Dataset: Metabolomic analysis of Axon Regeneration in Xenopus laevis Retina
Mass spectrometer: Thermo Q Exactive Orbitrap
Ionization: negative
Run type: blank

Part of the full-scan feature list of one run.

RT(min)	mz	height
5.89	92.0057	6.3e3
5.89	92.9267	4.1e3
5.89	116.9712	5.2e2
5.91	93.0066	2.7e3
5.91	87.7134	1.0e3
5.91	356.8459	5.9e2
5.96	789.4129	8.3e2
5.96	87.7137	6.2e2
6.01	87.7124	7.6e2
6.01	408.9064	4.7e2
6.09	91.8758	5.5e2
6.12	87.7070	3.9e2
6.14	87.7152	4.6e2
6.14	222.0799	3.9e2
6.17	105.0181	1.7e4
6.17	104.9526	7.5e3
6.17	92.9267	5.4e3
6.17	94.9238	3.7e3
6.17	119.0338	2.4e3
6.17	84.9498	2.0e3
6.17	272.9316	1.3e3
6.17	186.1029	1.0e3
6.17	168.9884	7.7e2
6.17	173.0841	5.1e2
6.20	190.9277	2.0e4
6.20	170.9433	2.0e4
6.20	170.8699	1.7e4
6.20	316.9477	1.7e4
6.20	238.9313	1.6e4
6.20	172.8670	1.1e4
6.20	134.8649	1.1e4
6.20	189.9308	1.1e4
6.20	127.0001	9.6e3
6.20	258.9157	9.0e3
6.20	129.9746	8.1e3
6.20	128.9584	8.1e3
6.20	306.9191	8.1e3
6.20	137.0081	8.0e3
6.20	228.9024	7.1e3
6.20	384.9353	7.0e3
6.20	172.9404	6.2e3
6.20	204.9435	5.8e3
6.20	113.9877	5.7e3
6.20	158.9776	5.4e3
6.20	240.9284	5.0e3
6.20	262.9760	5.0e3
6.20	326.9032	5.0e3
6.20	174.9552	4.9e3
6.20	374.9064	4.9e3
6.20	330.9636	4.6e3
6.20	179.9019	4.5e3
6.20	158.8457	4.4e3
6.20	146.9376	3.9e3
6.20	247.8899	3.9e3
6.20	264.9343	3.7e3
6.20	126.8798	3.7e3
6.20	169.8730	3.1e3
6.20	166.8323	3.1e3
6.20	119.9458	3.1e3
6.20	332.9218	3.0e3
6.20	296.8902	2.9e3
6.20	184.8857	2.8e3
6.20	182.8958	2.8e3
6.20	208.9340	2.8e3
6.20	325.9063	2.8e3
6.20	196.9463	2.7e3
6.20	230.8995	2.7e3
6.20	316.8743	2.7e3
6.20	162.9115	2.6e3
6.20	242.9433	2.4e3
6.20	114.9886	2.4e3
6.20	452.9227	2.3e3
6.20	308.9162	2.3e3
6.20	442.8938	2.2e3
6.20	218.9629	2.2e3
6.20	298.8873	2.1e3
6.20	128.8769	1.8e3
6.20	136.9087	1.8e3
6.20	398.9509	1.8e3
6.20	394.8908	1.7e3
6.20	146.9649	1.7e3
6.20	218.8737	1.7e3
6.20	150.9405	1.7e3
6.20	384.8620	1.7e3
6.20	123.9009	1.6e3
6.20	186.8828	1.6e3
6.20	294.9533	1.5e3
6.20	466.9382	1.5e3
6.20	364.8776	1.5e3
6.20	366.8747	1.4e3
6.20	271.9347	1.4e3
6.20	393.8937	1.4e3
6.20	376.9035	1.4e3
6.20	174.8641	1.3e3
6.20	237.8610	1.3e3
6.20	250.8839	1.3e3
6.20	320.9347	1.2e3
6.20	265.9506	1.2e3
6.20	249.8870	1.1e3
6.20	315.8775	1.1e3
6.20	150.8856	1.1e3
6.20	374.8331	1.1e3
6.20	340.9188	1.0e3
6.20	534.9258	1.0e3
6.20	510.8810	1.0e3
6.20	408.9064	9.9e2
6.20	520.9099	9.9e2
6.20	206.9439	9.5e2
6.20	261.9057	9.3e2
6.20	310.9310	8.8e2
6.20	444.8909	8.4e2
6.20	262.9027	8.2e2
6.20	240.8550	7.8e2
6.20	188.9710	7.6e2
6.20	140.9116	7.5e2
6.20	186.9174	7.2e2
6.20	142.9741	7.0e2
6.20	142.8955	6.9e2
6.20	462.8783	6.9e2
6.20	250.1114	6.4e2
6.20	434.8620	6.1e2
6.20	312.9727	5.1e2
6.20	215.8680	4.8e2
6.20	236.0957	3.5e2
6.22	87.7089	9.6e2
6.30	104.9526	6.4e3
6.30	94.9237	3.0e3
6.30	94.9892	8.9e2
6.30	91.0255	7.0e2
6.30	88.0027	6.7e2
6.33	107.9926	2.4e3
6.36	82.9706	1.4e4
6.36	991.4326	4.0e2
6.38	102.9555	1.5e4
6.38	158.9900	5.3e3
6.38	235.0833	4.0e3
6.38	209.0674	1.8e3
6.38	228.9937	1.6e3
6.38	178.9764	1.1e3
6.41	256.0493	4.7e2
6.44	80.9735	1.5e4
6.44	132.8667	1.0e4
6.44	134.8637	6.9e3
6.44	189.9308	4.9e3
6.44	160.8427	1.9e3
6.44	171.8701	1.4e3
6.44	306.8456	8.1e2
6.44	789.3499	7.8e2
6.44	126.9347	7.7e2
6.44	249.8870	6.1e2
6.44	249.9416	5.3e2
6.44	252.9471	5.2e2
6.44	250.9644	3.9e2
6.46	134.8649	5.1e3
6.46	197.8891	4.6e2
6.46	121.9428	4.0e2
6.46	207.9181	3.7e2
6.54	87.7086	6.2e2
6.61	104.9525	5.1e3
6.61	205.8391	2.3e3
6.61	159.8442	3.3e2
6.64	239.8581	5.8e2
6.64	87.7081	5.7e2
6.64	173.0841	4.5e2
6.67	105.0181	1.9e4
6.67	82.9706	1.7e4
6.67	190.9277	1.1e4
6.67	82.9528	9.0e3
6.67	134.8637	8.3e3
6.67	92.9267	7.0e3
6.67	134.8649	5.2e3
6.67	218.0930	4.8e3
6.67	172.9404	4.3e3
6.67	158.9901	4.1e3
6.67	212.9786	3.8e3
6.67	94.9238	3.5e3
6.67	107.9926	3.1e3
6.67	84.9498	2.8e3
6.67	158.8458	2.8e3
6.67	179.9019	2.6e3
6.67	96.9588	2.0e3
6.67	119.0338	2.0e3
6.67	207.8361	1.9e3
6.67	286.0808	1.8e3
6.67	68.9943	1.4e3
6.67	228.9936	1.3e3
6.67	232.9346	1.1e3
6.67	218.8735	8.5e2
6.67	340.9189	8.5e2
6.67	152.8826	7.9e2
6.67	209.8332	7.5e2
6.67	96.9208	7.0e2
6.67	182.9878	6.8e2
6.67	187.8602	6.3e2
6.67	168.8746	5.8e2
6.67	510.8808	4.1e2
6.70	240.9284	2.1e3
6.70	150.8856	7.4e2
6.70	186.8828	7.1e2
6.70	197.8891	3.3e2
6.77	87.7094	4.6e2
6.80	312.9729	5.4e2
6.85	364.8776	5.2e2
6.85	254.9055	4.5e2
6.93	132.8667	1.3e4
6.93	164.8352	1.3e4
6.93	190.9277	1.0e4
6.93	134.8638	8.8e3
6.93	258.9158	4.9e3
6.93	158.8457	2.8e3
6.93	126.8798	1.9e3
6.93	214.1344	9.4e2
6.93	789.3746	9.1e2
6.93	374.8331	8.0e2
6.93	249.9415	7.1e2
6.93	168.9884	7.0e2
6.93	315.8774	6.8e2
6.93	310.9310	6.7e2
6.93	155.8731	6.0e2
6.93	152.8827	6.0e2
6.93	442.8938	5.9e2
6.93	262.9027	5.2e2
6.93	250.1114	4.4e2
6.95	146.9376	2.0e3
6.98	180.9722	2.0e4
6.98	87.7099	6.2e2
6.98	140.9117	3.8e2
6.98	232.9347	3.2e2
7.00	87.7088	8.2e2
7.00	130.9563	4.4e2
7.03	789.3946	5.0e2
7.13	87.7118	8.4e2
7.18	134.8637	8.7e3
7.18	190.9277	7.7e3
7.18	394.8909	8.5e2
7.21	87.7107	5.0e2
7.23	635.5833	3.9e2
7.26	190.9277	1.6e4
7.26	134.8638	1.3e4
7.26	170.8699	1.2e4
7.26	316.9478	7.7e3
7.26	172.8670	7.2e3
7.26	180.8988	6.7e3
7.26	136.8620	6.2e3
7.26	137.0080	5.4e3
7.26	204.9435	3.4e3
7.26	257.9189	3.4e3
7.26	146.9375	3.2e3
7.26	179.9019	3.0e3
7.26	326.9032	2.9e3
7.26	136.8608	2.3e3
7.26	182.8959	2.1e3
7.26	228.9025	2.1e3
7.26	296.8902	1.3e3
7.26	119.0338	1.0e3
7.26	188.9710	8.8e2
7.26	237.8611	6.7e2
7.26	249.9416	6.4e2
7.26	993.2861	5.0e2
7.28	82.9706	9.1e3
7.28	105.0181	7.5e3
7.28	93.0065	2.0e3
7.28	247.8900	1.8e3
7.28	230.8995	1.5e3
7.28	789.4202	7.9e2
7.28	265.9506	6.2e2
7.34	258.9158	5.8e3
7.34	158.8457	5.2e3
7.34	158.9901	2.9e3
7.34	87.7125	9.1e2
7.34	441.3393	4.1e2
7.36	87.7175	5.1e2
7.42	102.9555	1.1e4
7.42	87.7146	7.0e2
7.44	87.7143	7.5e2
7.49	134.8638	1.9e4
7.49	190.9277	1.7e4
7.49	189.9308	8.0e3
7.49	158.9776	4.1e3
7.49	136.8608	3.6e3
7.49	166.8322	3.3e3
7.49	146.9375	3.3e3
7.49	228.9025	2.9e3
7.49	232.9441	1.2e3
7.49	208.9340	1.2e3
7.49	256.0493	1.1e3
7.49	150.8856	9.0e2
7.49	340.9188	8.5e2
7.49	254.9056	6.3e2
7.49	400.9091	5.8e2
7.49	197.3566	2.9e2
7.54	789.3926	6.5e2
7.57	82.9527	3.8e3
7.59	158.9901	2.7e3
7.59	87.7128	7.4e2
7.59	118.9296	7.1e2
7.62	182.9878	4.2e2
7.65	91.8758	6.3e2
7.68	82.9706	1.3e4
7.68	93.0066	3.5e3
7.68	92.9267	3.4e3
7.68	94.9237	2.6e3
7.68	84.9498	1.9e3
7.68	96.9683	1.3e3
7.68	94.9892	7.1e2
7.68	91.0255	7.0e2
7.68	68.9944	6.6e2
7.68	222.0799	3.7e2
7.70	102.9555	1.5e4
7.70	208.0641	1.3e4
7.70	82.9528	5.7e3
7.70	104.9526	4.7e3
7.70	218.0930	3.2e3
7.70	91.0039	2.8e3
7.70	142.9740	2.4e3
7.70	107.9926	2.1e3
7.70	96.9588	1.4e3
7.70	188.9324	1.2e3
7.70	181.8990	1.0e3
7.70	235.9257	8.6e2
7.70	237.8611	7.3e2
7.70	260.9162	6.3e2
7.70	262.9027	6.3e2
7.70	240.8550	6.2e2
7.70	87.7109	6.2e2
7.70	200.1187	5.8e2
7.73	190.9277	2.1e4
7.73	170.8699	1.7e4
7.73	134.8649	1.7e4
7.73	248.9602	1.6e4
7.73	172.8670	1.0e4
7.73	136.8620	9.4e3
7.73	258.9158	8.9e3
7.73	180.8988	8.8e3
7.73	170.9433	8.1e3
7.73	189.9308	7.3e3
7.73	158.8457	6.6e3
7.73	174.9553	6.5e3
7.73	238.9313	6.1e3
7.73	204.9435	4.8e3
7.73	137.0080	4.7e3
7.73	127.0001	4.3e3
7.73	158.9776	4.2e3
7.73	129.9746	3.9e3
7.73	126.8798	3.9e3
7.73	146.9375	3.9e3
7.73	248.8868	3.9e3
7.73	166.8323	3.9e3
7.73	136.8608	3.7e3
7.73	257.9189	3.6e3
7.73	161.8415	3.4e3
7.73	326.9032	3.3e3
7.73	172.9404	3.2e3
7.73	182.8959	2.5e3
7.73	242.9432	2.5e3
7.73	306.9191	2.4e3
7.73	119.9457	2.3e3
7.73	155.8732	2.3e3
7.73	316.8743	2.2e3
7.73	138.8590	2.2e3
7.73	262.9761	2.2e3
7.73	128.8769	2.1e3
7.73	226.9655	2.0e3
7.73	187.8602	1.9e3
7.73	160.9145	1.9e3
7.73	240.9284	1.9e3
7.73	169.8730	1.8e3
7.73	264.9344	1.8e3
7.73	196.9463	1.7e3
7.73	174.8641	1.7e3
7.73	184.8857	1.5e3
7.73	171.8702	1.5e3
7.73	203.9466	1.5e3
7.73	384.8619	1.4e3
7.73	145.9406	1.4e3
7.73	136.9087	1.4e3
7.73	394.8905	1.3e3
7.73	272.9316	1.3e3
7.73	250.8839	1.3e3
7.73	238.8579	1.2e3
7.73	332.9219	1.2e3
7.73	154.9273	1.2e3
7.73	374.9065	1.1e3
7.73	325.9063	1.1e3
7.73	421.2267	1.1e3
7.73	308.9162	1.1e3
7.73	189.8574	1.1e3
7.73	164.9466	1.1e3
7.73	194.9146	1.0e3
7.73	142.9951	9.2e2
7.73	310.9310	9.1e2
7.73	168.8747	8.9e2
7.73	186.8828	8.0e2
7.73	232.9144	7.6e2
7.73	249.9416	7.3e2
7.73	188.9710	7.2e2
7.73	520.9101	6.6e2
7.73	317.9512	5.3e2
7.73	265.9506	3.7e2
7.78	87.7087	2.5e2
